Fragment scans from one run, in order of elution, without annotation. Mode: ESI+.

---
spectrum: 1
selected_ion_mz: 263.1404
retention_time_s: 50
moz: [84.079, 86.095, 87.100, 120.082, 130.086, 147.113, 150.057, 157.134, 158.136, 185.129, 226.150, 244.165, 263.140]
i: [5.7, 100.0, 5.0, 6.8, 4.2, 10.0, 11.1, 36.3, 5.6, 5.1, 4.6, 28.1, 58.9]

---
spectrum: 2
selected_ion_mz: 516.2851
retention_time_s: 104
moz: [86.095, 118.085, 129.101, 171.113, 175.107, 288.192, 289.194]
i: [63.0, 9.7, 6.6, 22.0, 15.2, 100.0, 14.0]

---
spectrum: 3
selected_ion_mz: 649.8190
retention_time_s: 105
moz: [110.069, 155.090, 166.061, 193.109, 204.073, 207.123, 217.119, 221.102, 235.119, 266.126, 276.109, 285.101, 310.140, 314.171, 315.173, 363.178, 413.160, 493.239, 493.741, 541.762, 542.255, 649.819]
i: [12.0, 9.7, 7.7, 12.1, 7.7, 9.0, 42.8, 21.5, 17.9, 10.7, 7.7, 16.2, 7.8, 100.0, 18.9, 13.1, 14.3, 23.5, 10.4, 19.6, 9.9, 83.9]

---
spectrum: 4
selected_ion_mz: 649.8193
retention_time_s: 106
moz: [84.044, 110.069, 181.097, 193.110, 207.122, 217.117, 221.103, 235.118, 257.104, 285.101, 310.140, 314.171, 315.172, 349.162, 363.176, 391.173, 413.160, 493.237, 493.740, 541.767, 542.258, 649.820]
i: [8.1, 12.2, 7.0, 7.0, 8.4, 37.2, 22.4, 17.2, 7.1, 14.9, 7.9, 100.0, 13.6, 14.7, 13.0, 6.6, 17.2, 15.6, 14.4, 9.6, 7.9, 89.6]

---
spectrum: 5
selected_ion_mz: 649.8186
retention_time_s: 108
moz: [110.069, 207.119, 217.117, 221.103, 235.119, 266.125, 276.107, 285.102, 310.144, 314.171, 315.174, 349.158, 363.177, 388.172, 391.173, 413.161, 493.236, 493.742, 541.760, 542.262, 617.826, 649.818]
i: [6.9, 5.9, 24.5, 18.3, 11.3, 8.4, 5.5, 18.8, 8.3, 100.0, 16.6, 6.9, 9.7, 5.4, 6.5, 13.4, 21.1, 14.6, 11.7, 12.0, 5.6, 99.2]

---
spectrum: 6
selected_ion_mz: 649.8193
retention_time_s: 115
moz: [110.071, 166.061, 193.111, 207.123, 217.118, 221.102, 235.119, 266.126, 276.109, 285.103, 310.143, 314.171, 315.174, 349.162, 363.179, 388.169, 413.161, 493.239, 493.742, 541.765, 542.266, 649.820]
i: [13.4, 9.5, 10.4, 11.6, 50.9, 24.4, 21.1, 16.3, 8.0, 18.0, 9.7, 100.0, 17.6, 14.4, 11.3, 9.2, 18.7, 22.1, 12.2, 12.0, 9.8, 93.8]

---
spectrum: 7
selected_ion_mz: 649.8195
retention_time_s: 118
moz: [110.070, 155.094, 193.108, 207.126, 217.119, 221.102, 235.119, 266.126, 276.108, 285.101, 310.141, 314.171, 315.175, 349.161, 363.178, 413.160, 493.238, 493.736, 541.765, 542.266, 617.820, 649.818]
i: [9.5, 6.3, 8.1, 7.3, 35.3, 18.2, 11.3, 8.0, 5.8, 14.9, 6.5, 100.0, 16.3, 8.2, 8.4, 10.6, 24.1, 9.3, 13.6, 8.4, 5.4, 79.1]

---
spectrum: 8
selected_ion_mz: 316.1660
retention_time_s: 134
moz: [104.052, 112.086, 141.102, 183.124, 183.149, 188.094, 195.077, 200.151, 202.092, 213.088, 227.114, 229.155, 230.158, 255.109, 272.136, 273.138, 292.165]
i: [16.2, 12.6, 4.7, 12.3, 4.5, 26.8, 4.7, 16.3, 6.0, 10.0, 6.5, 39.2, 4.7, 6.7, 100.0, 11.8, 4.4]

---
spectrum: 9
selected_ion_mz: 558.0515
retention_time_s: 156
moz: [263.008, 264.012, 360.013, 361.016]
i: [25.9, 4.4, 100.0, 21.7]

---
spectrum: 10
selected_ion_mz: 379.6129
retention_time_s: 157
moz: [84.022, 102.029, 118.056, 120.050, 141.066, 143.081, 169.055, 169.091, 171.070, 183.067, 199.058, 217.079, 218.080, 227.046, 229.061, 245.067, 246.069, 247.065, 268.098, 326.088, 344.096, 345.100]
i: [25.1, 44.9, 100.0, 34.2, 13.2, 59.0, 15.3, 9.5, 48.6, 14.0, 24.3, 73.9, 13.6, 59.4, 31.6, 73.2, 12.7, 9.8, 47.7, 15.4, 71.0, 10.8]

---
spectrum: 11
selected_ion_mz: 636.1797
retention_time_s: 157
moz: [86.074, 116.041, 120.050, 136.041, 233.070, 233.106, 234.071, 261.058, 261.094, 262.060, 279.064, 358.123, 376.092, 377.096, 493.156, 521.147, 636.178]
i: [5.5, 15.7, 31.1, 18.7, 49.8, 12.4, 8.8, 54.7, 7.9, 9.1, 10.9, 13.0, 100.0, 21.2, 8.5, 11.6, 9.3]

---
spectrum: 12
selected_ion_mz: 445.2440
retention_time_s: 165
moz: [86.095, 119.048, 120.079, 127.086, 136.075, 137.078, 155.080, 217.133, 218.137, 229.154, 230.157, 235.143, 236.147, 245.129, 246.130, 263.138, 286.176, 360.191, 383.228, 384.231, 399.204, 400.206]
i: [7.9, 4.8, 13.5, 13.2, 100.0, 9.7, 18.2, 26.2, 5.4, 62.8, 8.6, 68.3, 6.6, 24.1, 5.1, 20.7, 14.2, 5.7, 65.6, 14.6, 35.2, 6.0]

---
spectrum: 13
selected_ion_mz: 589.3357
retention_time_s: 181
moz: [86.096, 134.023, 151.050, 152.034, 163.051, 184.076, 215.138, 219.113, 229.155, 230.158, 236.139, 237.125, 245.113, 264.134, 265.137, 319.147, 326.208, 327.210, 347.137]
i: [4.2, 6.4, 26.7, 9.6, 16.7, 33.6, 5.1, 25.7, 36.8, 4.3, 35.7, 7.0, 7.8, 20.9, 4.3, 7.4, 100.0, 16.6, 8.5]

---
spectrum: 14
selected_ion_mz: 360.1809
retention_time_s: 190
moz: [103.038, 156.080, 167.073, 168.080, 169.086, 182.094, 194.095, 202.121, 214.087, 254.154, 258.148, 270.149, 282.149, 283.152, 296.164, 300.159, 301.161, 314.176, 324.158, 342.170, 358.249, 360.182]
i: [28.1, 16.1, 6.4, 15.3, 8.0, 6.4, 6.5, 7.0, 10.4, 8.4, 20.8, 49.1, 40.2, 7.1, 16.0, 63.2, 13.9, 16.3, 11.4, 10.8, 19.5, 100.0]

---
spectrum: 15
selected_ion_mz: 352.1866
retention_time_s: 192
moz: [123.054, 179.116, 180.121, 207.113, 235.108, 236.110, 352.186]
i: [11.5, 58.7, 10.5, 4.3, 100.0, 16.3, 68.5]

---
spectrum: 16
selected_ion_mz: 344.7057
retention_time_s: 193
moz: [84.041, 84.081, 86.094, 105.072, 110.069, 116.066, 147.074, 153.100, 186.095, 194.116, 209.148, 215.069, 221.162, 227.107, 229.154, 230.152, 232.113, 234.156, 244.115, 249.160, 250.162, 343.161]
i: [13.5, 10.6, 13.5, 16.8, 11.9, 20.1, 10.8, 13.8, 10.6, 14.6, 15.4, 11.1, 71.3, 21.1, 16.5, 12.5, 12.2, 12.2, 20.1, 100.0, 17.3, 12.5]

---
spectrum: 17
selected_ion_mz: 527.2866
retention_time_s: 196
moz: [172.076, 185.047, 200.071, 201.072, 229.154, 271.144, 272.148, 299.139, 300.135, 524.304]
i: [11.9, 4.4, 100.0, 13.2, 25.3, 32.4, 7.7, 39.7, 4.6, 4.9]

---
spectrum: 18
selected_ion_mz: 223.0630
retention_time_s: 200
moz: [86.098, 91.056, 118.941, 122.056, 130.998, 133.013, 151.010, 151.029, 163.968, 169.035, 180.981, 181.091, 191.996, 196.139, 196.976, 207.027, 208.039, 209.013, 210.009, 214.989, 223.061]
i: [28.7, 36.8, 24.1, 29.9, 31.0, 26.4, 23.0, 34.5, 25.3, 27.6, 17.2, 21.8, 25.3, 35.6, 21.8, 71.2, 19.5, 100.0, 19.5, 19.5, 83.9]

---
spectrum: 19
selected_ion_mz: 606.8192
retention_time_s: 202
moz: [86.094, 120.079, 136.075, 137.078, 154.121, 155.082, 183.148, 199.107, 213.090, 217.133, 230.112, 231.114, 245.129, 337.222, 342.179, 344.182, 365.215, 366.217, 455.271, 472.243, 583.321, 594.328]
i: [8.2, 7.7, 77.8, 7.1, 12.4, 19.6, 10.9, 12.1, 5.9, 9.1, 100.0, 16.2, 11.3, 18.9, 9.0, 18.6, 21.7, 5.9, 8.6, 7.9, 11.8, 7.5]

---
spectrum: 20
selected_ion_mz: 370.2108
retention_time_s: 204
moz: [86.096, 160.050, 178.061, 179.064, 183.149, 188.043, 206.056, 211.142, 229.155, 230.159, 273.135, 274.137, 301.129, 302.132]
i: [14.2, 10.1, 54.0, 4.5, 18.4, 7.8, 34.8, 9.0, 77.3, 11.3, 100.0, 12.8, 73.5, 12.9]

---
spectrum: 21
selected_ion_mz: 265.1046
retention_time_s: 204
moz: [79.050, 92.041, 120.076, 121.082, 131.003, 152.974, 165.092, 166.063, 166.093, 167.065, 170.045, 180.089, 201.135, 210.110, 211.126, 227.016, 235.186, 236.052, 238.148, 265.107]
i: [3.1, 4.7, 6.6, 3.8, 5.0, 5.9, 5.0, 3.5, 3.6, 7.1, 4.8, 2.6, 3.6, 4.1, 4.0, 4.5, 2.1, 2.9, 3.6, 100.0]

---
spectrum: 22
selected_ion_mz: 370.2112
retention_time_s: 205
moz: [86.096, 160.051, 178.060, 183.150, 188.045, 206.056, 211.143, 229.155, 230.158, 242.140, 273.135, 274.139, 301.129, 302.133]
i: [12.9, 9.0, 43.5, 15.7, 9.7, 32.6, 8.9, 70.5, 9.5, 4.2, 100.0, 16.6, 79.1, 14.0]

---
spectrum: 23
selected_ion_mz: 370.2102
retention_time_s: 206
moz: [86.095, 116.071, 160.051, 178.061, 183.153, 188.045, 206.055, 211.141, 229.155, 230.155, 242.137, 268.134, 273.135, 274.136, 301.129, 302.133]
i: [19.6, 6.7, 12.9, 38.4, 10.7, 9.8, 29.8, 6.4, 79.2, 5.5, 4.6, 4.1, 100.0, 9.2, 68.5, 8.8]

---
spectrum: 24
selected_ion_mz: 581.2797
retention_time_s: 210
moz: [84.075, 86.094, 116.071, 229.153, 245.112, 245.136, 251.150, 253.093, 277.112, 297.146, 306.144, 319.136, 340.662, 395.696, 396.187, 483.215, 531.743, 532.246, 532.748, 572.781, 573.265, 581.278]
i: [4.2, 6.6, 8.9, 11.1, 12.5, 5.2, 5.2, 4.6, 4.4, 4.4, 5.3, 6.0, 5.8, 6.8, 5.2, 4.4, 22.4, 10.7, 5.1, 6.6, 7.5, 100.0]

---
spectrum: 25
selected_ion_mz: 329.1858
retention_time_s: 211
moz: [94.031, 148.075, 149.079, 208.097, 329.187]
i: [4.8, 100.0, 8.9, 77.0, 86.0]

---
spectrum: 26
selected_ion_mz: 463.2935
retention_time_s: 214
moz: [86.100, 125.104, 132.049, 147.066, 151.123, 153.104, 170.069, 193.170, 207.114, 213.057, 221.164, 229.149, 235.107, 249.160, 250.160, 253.049, 343.250, 348.148, 348.211, 371.027, 423.359, 463.292]
i: [14.8, 9.2, 8.8, 6.9, 15.8, 13.9, 7.3, 13.3, 9.2, 7.1, 27.2, 10.3, 12.4, 100.0, 19.9, 6.9, 7.3, 6.9, 7.9, 7.5, 13.3, 19.7]

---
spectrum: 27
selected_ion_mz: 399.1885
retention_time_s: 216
moz: [84.043, 113.074, 118.073, 122.068, 145.007, 188.068, 211.152, 211.869, 215.172, 222.121, 234.922, 239.156, 253.130, 253.942, 285.163, 300.126, 319.121, 338.674, 362.120, 369.668, 393.691, 399.189]
i: [5.9, 5.9, 6.1, 6.5, 9.4, 11.0, 8.4, 7.0, 6.5, 7.0, 6.3, 6.1, 7.8, 8.6, 6.5, 6.8, 7.2, 7.0, 6.3, 7.4, 6.3, 100.0]

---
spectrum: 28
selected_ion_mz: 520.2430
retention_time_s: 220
moz: [86.095, 119.051, 120.082, 136.073, 137.043, 211.040, 225.109, 249.159, 269.065, 311.161, 326.092, 358.144, 362.158, 415.170, 418.155, 428.131, 463.700, 464.201, 464.695, 465.708, 485.188, 520.244]
i: [9.2, 3.9, 4.5, 7.8, 5.0, 4.1, 4.1, 6.9, 3.9, 4.4, 4.7, 6.3, 4.7, 5.6, 4.1, 4.4, 49.2, 20.1, 4.8, 4.4, 4.1, 100.0]

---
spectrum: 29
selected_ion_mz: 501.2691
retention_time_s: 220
moz: [119.053, 120.080, 127.086, 136.075, 137.077, 181.941, 200.115, 209.132, 217.133, 229.149, 230.159, 245.128, 266.131, 286.169, 383.232, 399.196, 400.213, 400.710, 457.061, 465.063, 491.279]
i: [7.8, 4.2, 6.2, 100.0, 11.4, 4.9, 4.0, 5.0, 18.4, 17.6, 4.2, 9.4, 5.3, 11.4, 25.0, 5.0, 5.9, 5.1, 4.6, 4.1, 4.1]

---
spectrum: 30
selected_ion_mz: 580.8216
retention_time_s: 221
moz: [86.096, 116.070, 120.079, 179.153, 199.108, 207.150, 227.102, 235.143, 236.146, 343.184, 344.180, 345.174]
i: [5.3, 4.6, 7.0, 13.1, 4.1, 22.3, 9.2, 100.0, 11.6, 5.4, 35.6, 4.0]

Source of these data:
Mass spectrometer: maXis 4G
Run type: blank
Study: AMG Bloom Attack
Keywords: bacteria, cultures, bloom
